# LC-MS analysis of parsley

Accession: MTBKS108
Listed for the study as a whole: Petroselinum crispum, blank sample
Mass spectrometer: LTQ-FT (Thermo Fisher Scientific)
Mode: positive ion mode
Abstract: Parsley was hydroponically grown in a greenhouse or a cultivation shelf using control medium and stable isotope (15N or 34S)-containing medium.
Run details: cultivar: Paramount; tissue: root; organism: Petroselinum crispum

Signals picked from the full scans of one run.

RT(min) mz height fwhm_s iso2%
61.95 566.2338 3.4e4 13 -
61.95 113.4927 3.4e4 11 -
61.95 188.8659 3.4e4 12 -
61.95 517.7156 3.4e4 16 -
61.95 1136.0206 3.3e4 8 -
61.95 283.3762 3.3e4 13 -
61.95 103.3286 3.3e4 8 -
61.95 569.2867 3.2e4 16 -
61.95 613.8406 3.2e4 16 -
61.95 113.7318 3.2e4 13 -
61.95 126.3804 3.2e4 8 -
61.95 162.5236 3.2e4 8 -
61.95 581.5341 3.2e4 13 -
61.95 519.2101 3.1e4 18 -
61.95 964.8187 3.1e4 18 -
61.95 576.3641 3.0e4 14 -
61.95 168.0199 3.0e4 14 -
61.95 560.3569 3.0e4 13 -
61.95 577.4192 3.0e4 18 -
61.95 552.4601 2.9e4 18 -
61.95 1128.5345 2.9e4 11 -
61.95 574.3205 2.8e4 14 -
61.95 526.1512 2.8e4 14 -
61.95 562.3032 2.8e4 12 -
61.95 113.7336 2.8e4 11 -
61.95 284.8774 2.7e4 13 -
61.95 690.5694 2.7e4 18 -
61.95 141.8782 2.6e4 11 -
61.95 614.7376 2.6e4 16 -
61.95 103.3535 2.5e4 8 -
61.95 141.8772 2.5e4 11 -
61.95 566.2230 2.4e4 20 -
61.95 379.8333 2.4e4 11 -
61.95 649.9494 2.4e4 18 -
61.95 561.3144 2.3e4 16 -
61.95 105.6529 2.3e4 13 -
61.95 189.6472 2.2e4 13 -
61.95 967.4136 2.2e4 18 -
61.95 677.0186 2.2e4 16 -
61.95 1123.6429 2.2e4 8 -
